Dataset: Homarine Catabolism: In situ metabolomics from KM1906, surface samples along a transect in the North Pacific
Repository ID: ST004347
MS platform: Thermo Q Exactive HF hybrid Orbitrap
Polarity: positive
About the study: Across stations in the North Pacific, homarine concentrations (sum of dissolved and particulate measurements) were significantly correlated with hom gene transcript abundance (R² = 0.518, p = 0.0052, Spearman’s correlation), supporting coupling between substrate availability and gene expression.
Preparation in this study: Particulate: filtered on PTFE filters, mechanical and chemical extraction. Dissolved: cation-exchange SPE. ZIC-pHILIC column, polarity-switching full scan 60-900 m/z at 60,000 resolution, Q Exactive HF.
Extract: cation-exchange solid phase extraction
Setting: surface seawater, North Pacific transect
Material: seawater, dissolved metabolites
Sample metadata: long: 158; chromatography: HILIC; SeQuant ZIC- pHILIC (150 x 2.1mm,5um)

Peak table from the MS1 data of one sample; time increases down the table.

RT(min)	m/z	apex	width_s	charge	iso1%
2.15	275.233	5.2e4	5	-	-
2.15	286.117	4.9e4	23	-	-
2.15	141.102	3.5e4	8	-	-
2.15	86.097	3.4e4	10	-	-
2.15	256.264	2.9e4	5	-	-
2.17	113.079	7.2e4	7	-	-
2.17	340.268	5.3e4	31	-	-
2.17	134.090	4.9e4	5	-	-
2.17	148.112	3.5e4	10	-	-
2.17	109.077	2.9e4	14	-	-
2.18	136.103	1.2e5	7	-	-
2.18	181.026	1.2e5	5	-	-
2.18	184.097	9.2e4	13	-	-
2.18	273.102	6.6e4	13	-	-
2.18	230.118	6.6e4	8	-	-
2.18	250.051	4.9e4	20	-	-
2.18	218.139	4.7e4	9	-	-
2.18	208.128	3.7e4	30	-	-
2.18	119.090	3.7e4	5	-	-
2.18	99.092	3.7e4	20	-	-
2.18	165.102	3.6e4	12	-	-
2.20	151.087	6.7e4	20	-	-
2.21	175.087	1.3e5	10	-	-
2.21	182.154	1.2e5	8	-	-
2.21	141.055	9.7e4	4	-	-
2.21	256.072	9.4e4	8	-	-
2.21	182.071	8.4e4	12	-	-
2.21	199.087	8.0e4	11	-	-
2.21	220.060	3.9e4	8	-	-
2.21	129.102	3.8e4	25	-	-
2.23	266.045	9.9e4	7	-	-
2.23	238.098	9.0e4	7	-	-
2.23	148.039	8.5e4	11	-	-
2.23	169.102	8.5e4	6	-	-
2.23	242.081	7.3e4	21	-	-
2.23	269.092	7.2e4	13	-	-
2.23	209.129	6.4e4	8	-	-
2.23	244.155	4.7e4	15	-	-
2.24	271.071	1.3e5	4	-	-
2.24	181.061	1.2e5	5	-	-
2.24	283.071	1.2e5	4	-	-
2.24	289.097	1.1e5	4	-	-
2.24	196.087	1.1e5	16	-	-
2.24	208.097	1.1e5	5	-	-
2.24	290.092	9.9e4	5	-	-
2.24	237.102	9.2e4	9	-	-
2.24	321.087	9.2e4	6	-	-
2.24	282.076	9.2e4	6	-	-
2.24	222.112	9.0e4	4	-	-
2.24	195.113	8.6e4	5	-	-
2.24	305.092	8.5e4	7	-	-
2.24	229.118	8.4e4	5	-	-
2.24	153.021	8.3e4	6	-	-
2.24	268.072	8.1e4	5	-	-
2.24	278.093	7.9e4	4	-	-
2.24	122.097	7.6e4	39	-	-
2.24	250.062	7.4e4	11	-	-
2.24	309.087	7.3e4	6	-	-
2.24	162.066	7.2e4	15	-	-
2.24	167.082	7.2e4	5	-	-
2.24	233.056	7.1e4	6	-	-
2.24	257.092	7.0e4	7	-	-
2.24	139.087	6.8e4	17	-	-
2.24	137.096	6.1e4	10	-	-
2.24	346.175	5.9e4	13	-	-
2.24	169.097	5.8e4	11	-	-
2.24	181.122	4.6e4	7	-	-
2.24	106.066	4.6e4	14	-	-
2.24	133.105	4.1e4	35	-	-
2.26	281.092	1.3e5	5	-	-
2.26	241.050	1.2e5	3	-	-
2.26	292.071	1.2e5	5	-	-
2.26	245.150	1.2e5	5	-	-
2.26	279.077	1.2e5	6	-	-
2.26	204.123	1.1e5	4	-	-
2.26	264.181	1.1e5	8	-	-
2.26	230.248	1.1e5	9	-	-
2.26	248.164	1.1e5	4	-	-
2.26	261.122	1.1e5	3	-	-
2.26	306.076	1.1e5	5	-	-
2.26	219.077	1.1e5	4	-	-
2.26	241.155	1.1e5	30	-	-
2.26	259.072	1.0e5	4	-	-
2.26	232.061	1.0e5	11	-	-
2.26	123.081	1.0e5	4	-	-
2.26	82.066	9.8e4	7	-	-
2.26	206.140	9.5e4	6	-	-
2.26	271.957	9.4e4	11	-	-
2.26	142.086	9.4e4	20	-	-
2.26	182.081	9.0e4	4	-	-
2.26	300.135	8.7e4	7	-	-
2.26	307.071	8.6e4	7	-	-
2.26	231.040	8.6e4	3	-	-
2.26	244.097	8.6e4	8	-	-
2.26	218.045	8.6e4	7	-	-
2.26	269.056	8.4e4	6	-	-
2.26	282.087	8.2e4	5	-	-
2.26	319.072	8.0e4	7	-	-
2.26	295.072	7.8e4	9	-	-
2.26	212.128	7.5e4	4	-	-
